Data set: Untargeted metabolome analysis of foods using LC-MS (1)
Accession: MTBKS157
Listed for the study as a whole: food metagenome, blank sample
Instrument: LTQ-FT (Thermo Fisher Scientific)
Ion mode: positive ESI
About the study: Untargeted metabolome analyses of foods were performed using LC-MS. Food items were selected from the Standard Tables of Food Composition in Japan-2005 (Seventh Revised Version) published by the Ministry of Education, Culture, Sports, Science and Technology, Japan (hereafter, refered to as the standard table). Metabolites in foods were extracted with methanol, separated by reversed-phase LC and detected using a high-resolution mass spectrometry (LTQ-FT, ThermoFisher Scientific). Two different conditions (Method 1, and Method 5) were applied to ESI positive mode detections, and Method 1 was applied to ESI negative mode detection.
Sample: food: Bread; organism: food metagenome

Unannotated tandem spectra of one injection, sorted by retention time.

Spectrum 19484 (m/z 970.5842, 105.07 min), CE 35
> 20 %	512.3073,752.5938,770.6264,870.5301,952.3828
5–20 %	616.3292,668.4687,689.8634,822.1346,897.9036,902.3716,923.8378
≤ 5 %	412.3050

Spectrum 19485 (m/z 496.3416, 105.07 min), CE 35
> 20 %	184.0606,478.3812

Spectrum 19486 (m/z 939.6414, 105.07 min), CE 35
> 20 %	484.4847,520.5035,597.2835,688.7294,760.0401,777.3313,809.7068,811.2977,855.2524,902.9893,920.7296
5–20 %	596.0447,825.3979

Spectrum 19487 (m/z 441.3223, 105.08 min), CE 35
> 20 %	341.3423
5–20 %	175.0823,267.3127,336.0769,360.6511,361.2719,367.7755,382.1114,396.2184
≤ 5 %	176.0765,259.2818,280.1735,285.1248,301.1484,313.6585,321.7520,405.7328,424.4339

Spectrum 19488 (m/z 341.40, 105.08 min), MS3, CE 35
> 20 %	80.7009,109.0675,123.2043,137.2561,285.2323

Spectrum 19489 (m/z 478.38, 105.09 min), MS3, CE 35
> 20 %	419.4394
5–20 %	283.3420,388.4437,418.7577
≤ 5 %	450.6524

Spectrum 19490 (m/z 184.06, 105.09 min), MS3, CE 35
> 20 %	85.9859,124.9608
5–20 %	165.9955
≤ 5 %	59.9733

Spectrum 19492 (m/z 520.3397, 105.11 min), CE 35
> 20 %	502.3855
5–20 %	184.0487

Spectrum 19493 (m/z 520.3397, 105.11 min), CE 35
> 20 %	502.4432,503.4178
5–20 %	184.0244

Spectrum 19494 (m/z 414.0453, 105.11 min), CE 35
> 20 %	294.0912,324.0789,395.3631
5–20 %	301.1976,302.0039,313.2203,339.7509,340.7751,377.8224,396.2275
≤ 5 %	269.0571,272.8597,314.2808,332.7103,336.2328,354.0856,381.0831,404.7390

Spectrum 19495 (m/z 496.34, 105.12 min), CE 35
> 20 %	184.0607,401.9265,477.8394,478.5144
5–20 %	341.7476,343.9019,359.9022,361.8369,371.9570,419.7948,429.8394,437.6663,449.2716,454.3002,455.0260,459.7857,472.4473
≤ 5 %	389.9821

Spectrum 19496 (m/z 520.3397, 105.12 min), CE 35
> 20 %	503.6089,504.5127
5–20 %	184.1863,185.0699,372.6676,492.3907,502.3595
≤ 5 %	408.7876,432.7974,465.2028,467.7574,498.9563

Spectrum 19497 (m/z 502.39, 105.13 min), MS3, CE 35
> 20 %	443.2632

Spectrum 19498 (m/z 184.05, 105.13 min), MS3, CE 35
> 20 %	86.0278,124.9812
5–20 %	59.7965
≤ 5 %	54.3027,165.5526

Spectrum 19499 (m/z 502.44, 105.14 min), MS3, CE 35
> 20 %	443.2603,444.3647
≤ 5 %	319.3766

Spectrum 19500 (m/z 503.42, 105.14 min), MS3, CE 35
> 20 %	443.4439,444.4018
5–20 %	308.3875

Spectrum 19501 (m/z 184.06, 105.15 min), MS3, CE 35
> 20 %	86.0661,105.8960,125.2138

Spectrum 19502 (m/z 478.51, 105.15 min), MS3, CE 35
> 20 %	419.4047
5–20 %	323.8296,342.0217,371.6100,388.5168,399.9734,401.9575,407.4070,412.0345,469.3067
≤ 5 %	354.1010,383.1865,429.7879,459.8687

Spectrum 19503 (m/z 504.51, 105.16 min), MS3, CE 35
> 20 %	445.1942
5–20 %	189.2520,265.1653
≤ 5 %	445.9320

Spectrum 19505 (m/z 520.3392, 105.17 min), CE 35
> 20 %	502.4164
5–20 %	184.0052

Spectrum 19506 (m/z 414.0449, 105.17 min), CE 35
> 20 %	294.0620,323.9922
5–20 %	395.7341

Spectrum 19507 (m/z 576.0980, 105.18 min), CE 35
> 20 %	396.1062,456.1539,485.4766,486.0952,558.1071
5–20 %	276.0221,293.9738,377.7472,414.0206,438.1949,486.9111,515.8371,534.9404,539.7145,546.0352,547.1080,557.4405,561.6234

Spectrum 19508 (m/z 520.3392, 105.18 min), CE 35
> 20 %	184.0866,502.4073,503.4172
≤ 5 %	185.1366,479.8356

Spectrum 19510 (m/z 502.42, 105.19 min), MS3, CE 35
> 20 %	443.3466

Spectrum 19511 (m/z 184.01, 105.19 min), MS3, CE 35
> 20 %	59.9075,85.9704,125.0352

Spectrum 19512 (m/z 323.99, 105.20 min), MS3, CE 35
> 20 %	233.9894,269.8472,288.0370,306.0401
5–20 %	185.9838,215.6550,228.0053,239.9160,247.0421,251.9564,257.8130
≤ 5 %	196.1142,230.0111

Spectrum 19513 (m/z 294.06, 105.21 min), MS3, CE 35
> 20 %	233.9926,276.0222
5–20 %	203.9909,258.0197
≤ 5 %	173.8912,239.9435

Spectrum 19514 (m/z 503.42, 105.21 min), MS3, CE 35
> 20 %	280.2309,444.3698
5–20 %	164.1315,188.1276,443.3965,473.0511
≤ 5 %	246.4339,256.5462,263.1412,264.2452,308.4183

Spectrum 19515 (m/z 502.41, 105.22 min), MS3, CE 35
> 20 %	280.4547,443.2995,444.3354
5–20 %	163.0489,164.1492,478.6859

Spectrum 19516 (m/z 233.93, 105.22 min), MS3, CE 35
> 20 %	185.9448,189.9059,203.9057,215.9640
5–20 %	205.1096

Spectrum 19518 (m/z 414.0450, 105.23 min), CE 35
> 20 %	294.0640,324.0679
5–20 %	383.8328,395.3250,396.0771,405.7104
≤ 5 %	313.3171,341.0054,367.8204,372.7945

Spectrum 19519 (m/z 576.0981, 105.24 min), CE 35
> 20 %	396.0450,456.1334,486.1469
5–20 %	294.0836,305.8487,413.9873,481.8107,487.9620,503.3746,515.9267,534.9312,537.6558,539.5965,545.6243,556.9249,557.7933,565.8187
≤ 5 %	529.9398

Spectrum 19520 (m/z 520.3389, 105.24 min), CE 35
> 20 %	502.4388
5–20 %	184.0804,478.9318

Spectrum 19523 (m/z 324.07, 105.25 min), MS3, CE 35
> 20 %	233.8556,269.9340,287.8268,306.0238
5–20 %	186.0222,198.0521,228.1410,239.9474,251.9845,257.7752
≤ 5 %	275.9166,279.9518

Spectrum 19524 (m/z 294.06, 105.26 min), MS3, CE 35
> 20 %	276.0554
5–20 %	233.8911
≤ 5 %	173.8543,182.0717,203.9858,209.8369,245.9143,257.9376

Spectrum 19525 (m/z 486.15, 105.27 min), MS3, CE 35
> 20 %	234.1674,276.2268,288.0607,306.1228,324.2176,384.1151,395.8754,396.9048,409.1940,457.0351,468.1125
5–20 %	157.7189,258.0108,377.9973,449.9989

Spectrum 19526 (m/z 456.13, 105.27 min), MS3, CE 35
> 20 %	275.9138,294.1142,336.6619,366.0174,437.6156
5–20 %	274.1155,276.9649,330.9809,396.3143

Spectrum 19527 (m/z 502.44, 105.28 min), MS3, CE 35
> 20 %	443.3624
5–20 %	181.0109,472.7583,487.2565
≤ 5 %	236.2290,264.5116,302.0972,311.1096

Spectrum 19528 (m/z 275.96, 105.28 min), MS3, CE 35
> 20 %	170.0059,173.8864,197.9898,199.8422,203.9698,209.8670,215.8378,227.9486,240.0271,246.0020,257.9323
5–20 %	181.9380,217.2562,217.8994
≤ 5 %	186.1629,211.8469

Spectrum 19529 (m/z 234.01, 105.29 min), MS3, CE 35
> 20 %	215.9993
5–20 %	173.9538,203.8978

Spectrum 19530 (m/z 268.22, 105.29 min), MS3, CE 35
> 20 %	212.0703
≤ 5 %	252.2041

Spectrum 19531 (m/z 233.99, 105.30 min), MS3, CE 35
> 20 %	215.8729
5–20 %	173.8863,185.9647,203.8665

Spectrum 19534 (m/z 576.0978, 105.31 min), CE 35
> 20 %	395.9199,414.0189,456.1765,486.0334,494.4723,498.1821,541.9828,557.7941
5–20 %	375.9363,459.3059,459.9139,468.2256,499.7823,514.9965,534.6933,536.9103,537.7317,547.8086

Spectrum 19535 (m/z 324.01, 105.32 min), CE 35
> 20 %	234.0213,268.1314,269.9445,288.0554,305.9817
5–20 %	185.9156,197.9687,203.9201,227.9109,239.9277,251.8129,257.7982,293.8118
≤ 5 %	216.0567,263.9310,278.8958

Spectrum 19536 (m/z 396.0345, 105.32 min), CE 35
> 20 %	215.9517,233.9380,275.9311,305.9932,336.0266,336.9720,378.0626
5–20 %	277.0066,284.0518,294.1199,302.0649,306.8801,317.7372,329.0686,338.0322,359.7621,365.7791,367.1017

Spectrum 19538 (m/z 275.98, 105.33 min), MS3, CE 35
> 20 %	173.9415,197.9537,199.9458,210.0753,215.8676,227.9135,239.9495,246.0321,257.9697
5–20 %	149.9646,169.9708,181.9757,203.9409,217.8200,227.2880
≤ 5 %	143.9087,222.2621,229.0064

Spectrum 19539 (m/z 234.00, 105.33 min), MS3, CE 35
> 20 %	215.9671
5–20 %	173.9515,204.0440

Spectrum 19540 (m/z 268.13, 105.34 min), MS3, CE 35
> 20 %	212.1438
5–20 %	252.0905

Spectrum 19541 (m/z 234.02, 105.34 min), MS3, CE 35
> 20 %	215.9515
5–20 %	173.9108,185.8684,203.9115

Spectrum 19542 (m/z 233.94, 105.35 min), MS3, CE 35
> 20 %	215.9384
≤ 5 %	158.0502

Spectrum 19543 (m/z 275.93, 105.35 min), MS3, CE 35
> 20 %	173.9370,181.9058,197.9229,199.8172,203.9893,210.0096,215.8989,228.0269,240.0420,257.8898
5–20 %	78.2855,152.1043,245.9711
≤ 5 %	132.0436,169.8241,186.0980,188.0018,239.3055

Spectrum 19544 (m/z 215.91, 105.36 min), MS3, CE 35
> 20 %	157.9401,169.7562,186.8778,197.9960
5–20 %	139.8129,141.9462,143.8262,186.0443,187.9649
≤ 5 %	153.9980,171.9156

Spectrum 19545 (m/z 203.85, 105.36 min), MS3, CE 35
> 20 %	173.9672,182.5412,183.9088,185.9543
5–20 %	173.3457,197.7517
≤ 5 %	120.9429

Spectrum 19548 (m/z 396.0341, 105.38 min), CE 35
> 20 %	215.9698,234.0140,276.0280,305.9630,335.9479,336.9846,377.9831
5–20 %	277.0512,294.0466,307.2573,337.9375,365.4216
≤ 5 %	317.8080,323.7409,348.2281,351.3868,366.0581,376.8779

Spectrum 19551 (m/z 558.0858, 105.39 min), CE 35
> 20 %	396.0999,437.9890,439.0552,498.1374
5–20 %	276.0345,468.2360,496.9077,498.9572,499.8576,512.3045,516.9538,519.9986,522.0041,527.3027,528.3054,536.9250,539.8088
≤ 5 %	469.2634

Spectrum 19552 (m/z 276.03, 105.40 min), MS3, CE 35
> 20 %	169.9360,174.0065,197.8696,199.8484,203.9996,209.9458,215.8590,227.9016,240.0251,245.8964,257.9938
5–20 %	182.0650,187.7340,201.7517,216.9953,217.9626
≤ 5 %	186.0329,198.8458

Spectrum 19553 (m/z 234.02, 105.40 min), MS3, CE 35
> 20 %	215.9557
5–20 %	203.9243
≤ 5 %	173.8486

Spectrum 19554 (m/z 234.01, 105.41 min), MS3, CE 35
> 20 %	215.9817
≤ 5 %	203.7886

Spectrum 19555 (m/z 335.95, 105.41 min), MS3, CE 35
> 20 %	276.0541
5–20 %	233.9416,277.1666
≤ 5 %	197.9060,257.9374,259.7115,306.1401

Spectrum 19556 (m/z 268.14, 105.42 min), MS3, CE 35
> 20 %	212.0576
5–20 %	252.1411

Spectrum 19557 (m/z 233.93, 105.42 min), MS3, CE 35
> 20 %	215.9653
5–20 %	174.0312,185.9626,203.7338

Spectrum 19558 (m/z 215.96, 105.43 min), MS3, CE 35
> 20 %	157.9357,169.9117,186.8754,197.9253
5–20 %	143.8199,186.0040,187.9011
≤ 5 %	139.9067,141.9149,168.9736,171.9683

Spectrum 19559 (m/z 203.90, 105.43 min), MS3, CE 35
> 20 %	185.9833
5–20 %	173.9695,174.8723
≤ 5 %	145.8936

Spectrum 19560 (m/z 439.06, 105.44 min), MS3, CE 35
> 20 %	361.0777,378.9951
5–20 %	276.9746,289.0969,300.9957,318.9942,337.1409
≤ 5 %	306.8673,420.8506

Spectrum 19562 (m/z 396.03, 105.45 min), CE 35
> 20 %	233.9599,276.0353,306.0184,335.9800,336.8729,337.9686,378.0525
5–20 %	215.9473,283.8394,294.0370,302.2343,350.3954,351.1267,355.2239,360.0691,366.0596,387.1169
≤ 5 %	315.0915

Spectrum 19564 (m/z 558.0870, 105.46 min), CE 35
> 20 %	396.0686,438.0737,439.1342
5–20 %	378.0579,491.2055,497.8451,498.8932,512.1302,515.6198,525.9432,527.8150,528.8680,532.2358,534.4401,538.0290,539.2072,539.9833,545.6473

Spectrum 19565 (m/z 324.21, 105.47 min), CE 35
> 20 %	234.0378,268.2016,287.9186,306.0058
5–20 %	185.8439,239.9805,251.9948,269.9182
≤ 5 %	203.7696,212.0109,215.9398,257.7573,263.9072

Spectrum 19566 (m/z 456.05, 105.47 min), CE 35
> 20 %	276.0088,294.0239,395.9771,438.0655
5–20 %	233.9020,277.0669,301.8219,336.2290,336.9081,365.7433,378.1179,379.2729,396.9670,397.9935,414.8303,432.7013,437.1912
≤ 5 %	399.1198

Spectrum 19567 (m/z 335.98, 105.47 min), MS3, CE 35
> 20 %	275.9348
5–20 %	198.0261,244.1297,267.0411,276.9528
≤ 5 %	233.8310,257.7856

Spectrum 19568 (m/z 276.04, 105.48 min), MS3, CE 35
> 20 %	173.8088,182.0748,198.0731,204.0676,210.0491,215.2327,240.0693,257.9768
5–20 %	131.7270,169.7744,199.9430,215.8978,227.9292,229.5143
≤ 5 %	175.6129

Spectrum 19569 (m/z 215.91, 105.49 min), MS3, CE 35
> 20 %	157.8898,170.0226,186.8935,187.9314,197.9016
5–20 %	143.8467,169.4017,186.0135
≤ 5 %	139.8195,141.8671,157.0045,171.9660

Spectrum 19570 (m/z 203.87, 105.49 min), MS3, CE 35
> 20 %	174.0528,185.9520
5–20 %	171.6657,175.0289,175.7656,180.0185,194.8710

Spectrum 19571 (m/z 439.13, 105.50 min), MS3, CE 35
> 20 %	361.1261,378.4281,379.0711
5–20 %	277.0646,288.9098,301.2123,306.9298,318.9312,348.7407,397.1224
≤ 5 %	271.2814,421.1109

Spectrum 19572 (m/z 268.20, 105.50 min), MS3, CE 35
> 20 %	212.0914
5–20 %	252.2068
